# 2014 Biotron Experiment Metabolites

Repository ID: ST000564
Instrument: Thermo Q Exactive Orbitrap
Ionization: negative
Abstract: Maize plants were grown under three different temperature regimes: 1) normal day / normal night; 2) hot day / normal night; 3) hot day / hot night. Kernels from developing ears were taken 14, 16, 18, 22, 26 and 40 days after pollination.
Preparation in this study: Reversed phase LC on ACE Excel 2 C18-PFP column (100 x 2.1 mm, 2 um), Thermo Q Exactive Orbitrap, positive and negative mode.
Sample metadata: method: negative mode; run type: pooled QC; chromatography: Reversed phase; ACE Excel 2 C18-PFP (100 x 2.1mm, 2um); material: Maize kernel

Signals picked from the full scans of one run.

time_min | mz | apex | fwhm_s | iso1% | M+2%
17.02 | 224.069 | 4.5e5 | 1 | - | -
17.02 | 221.058 | 4.3e5 | 2 | - | -
17.02 | 225.089 | 4.3e5 | 2 | - | -
17.02 | 196.050 | 4.2e5 | 2 | - | -
17.02 | 185.034 | 4.2e5 | 1 | - | -
17.02 | 236.069 | 4.1e5 | 1 | - | -
17.02 | 179.057 | 4.1e5 | 1 | - | -
17.02 | 199.037 | 3.8e5 | 2 | - | -
17.02 | 181.027 | 3.7e5 | 2 | - | -
17.02 | 187.073 | 3.6e5 | 1 | - | -
17.02 | 210.078 | 3.6e5 | 3 | - | -
17.02 | 175.026 | 3.5e5 | 2 | - | -
17.02 | 213.089 | 3.4e5 | 1 | - | -
17.02 | 225.052 | 3.4e5 | 1 | - | -
17.02 | 210.066 | 3.4e5 | 2 | - | -
17.02 | 152.046 | 3.3e5 | 2 | - | -
17.02 | 210.053 | 3.3e5 | 1 | - | -
17.02 | 214.073 | 3.2e5 | 1 | - | -
17.02 | 190.073 | 3.2e5 | 1 | - | -
17.02 | 151.062 | 3.2e5 | 1 | - | -
17.02 | 238.084 | 3.1e5 | 2 | - | -
17.02 | 212.069 | 3.1e5 | 2 | - | -
17.02 | 208.050 | 3.0e5 | 1 | - | -
17.02 | 191.057 | 3.0e5 | 1 | - | -
17.02 | 194.034 | 2.9e5 | 2 | - | -
17.02 | 189.042 | 2.9e5 | 3 | - | -
17.02 | 113.035 | 2.8e5 | 4 | - | -
17.02 | 150.055 | 2.8e5 | 2 | - | -
17.02 | 222.053 | 2.8e5 | 1 | - | -
17.02 | 199.050 | 2.7e5 | 1 | - | -
17.02 | 82.029 | 2.6e5 | 7 | - | -
17.02 | 163.039 | 2.5e5 | 2 | - | -
17.02 | 208.038 | 2.3e5 | 2 | - | -
17.02 | 201.065 | 2.3e5 | 2 | - | -
17.02 | 150.042 | 2.3e5 | 2 | - | -
17.02 | 109.015 | 2.2e5 | 2 | - | -
17.02 | 210.042 | 2.2e5 | 2 | - | -
17.02 | 164.058 | 2.2e5 | 1 | - | -
17.02 | 164.034 | 2.2e5 | 3 | - | -
17.02 | 148.026 | 2.1e5 | 2 | - | -
17.02 | 198.054 | 2.1e5 | 2 | - | -
17.02 | 137.023 | 2.1e5 | 2 | - | -
17.02 | 248.068 | 2.0e5 | 2 | - | -
17.02 | 203.057 | 1.9e5 | 2 | - | -
17.02 | 196.026 | 1.9e5 | 3 | - | -
17.02 | 211.037 | 1.8e5 | 2 | - | -
17.02 | 201.042 | 1.6e5 | 3 | - | -
17.02 | 162.078 | 1.6e5 | 1 | - | -
17.02 | 187.026 | 1.6e5 | 2 | - | -
17.02 | 222.066 | 1.3e5 | 4 | - | -
17.03 | 137.036 | 5.0e5 | 3 | - | -
17.03 | 185.070 | 4.9e5 | 2 | - | -
17.03 | 96.009 | 4.7e5 | 3 | - | -
17.03 | 146.060 | 4.7e5 | 2 | - | -
17.03 | 162.031 | 4.3e5 | 2 | - | -
17.03 | 195.055 | 3.5e5 | 4 | - | -
17.03 | 82.040 | 3.5e5 | 3 | - | -
17.03 | 197.047 | 3.5e5 | 3 | - | -
17.03 | 148.015 | 3.4e5 | 2 | - | -
17.03 | 167.024 | 3.4e5 | 3 | - | -
17.03 | 181.039 | 3.3e5 | 3 | - | -
17.03 | 197.070 | 2.9e5 | 3 | - | -
17.03 | 123.044 | 2.8e5 | 4 | - | -
17.03 | 193.026 | 2.8e5 | 2 | - | -
17.03 | 176.046 | 2.6e5 | 1 | - | -
17.03 | 150.067 | 2.6e5 | 1 | - | -
17.03 | 160.015 | 2.6e5 | 2 | - | -
17.03 | 186.054 | 2.6e5 | 2 | - | -
17.03 | 235.073 | 2.5e5 | 2 | - | -
17.03 | 199.062 | 2.4e5 | 2 | - | -
17.03 | 96.020 | 2.2e5 | 2 | - | -
17.03 | 84.022 | 2.2e5 | 3 | - | -
17.03 | 162.067 | 2.1e5 | 2 | - | -
17.03 | 224.058 | 2.0e5 | 2 | - | -
17.03 | 211.062 | 1.9e5 | 2 | - | -
17.03 | 233.058 | 1.9e5 | 3 | - | -
17.03 | 195.031 | 1.8e5 | 4 | - | -
17.03 | 185.083 | 1.7e5 | 3 | - | -
17.03 | 111.033 | 1.7e5 | 2 | - | -
17.03 | 209.070 | 1.7e5 | 4 | - | -
17.03 | 189.078 | 1.6e5 | 2 | - | -
17.03 | 209.046 | 1.6e5 | 3 | - | -
17.03 | 237.089 | 1.5e5 | 2 | - | -
17.03 | 226.073 | 1.4e5 | 2 | - | -
17.03 | 247.073 | 1.2e5 | 3 | - | -
17.03 | 112.028 | 1.0e5 | 1 | - | -
17.03 | 178.062 | 1.0e5 | 2 | - | -
17.03 | 193.942 | 4.6e5 | 3 | - | -
17.03 | 168.934 | 3.9e5 | 2 | - | -
17.03 | 206.047 | 3.8e5 | 5 | - | -
17.03 | 190.928 | 3.8e5 | 4 | - | -
17.03 | 169.015 | 3.3e5 | 3 | - | -
17.03 | 195.067 | 3.2e5 | 4 | - | -
17.03 | 149.952 | 2.7e5 | 4 | - | -
17.03 | 152.013 | 2.7e5 | 12 | - | -
17.03 | 126.936 | 2.6e5 | 4 | - | -
17.03 | 187.929 | 2.5e5 | 3 | - | -
17.03 | 164.940 | 2.3e5 | 4 | - | -
17.03 | 207.958 | 2.2e5 | 4 | - | -
17.03 | 98.024 | 2.2e5 | 4 | - | -
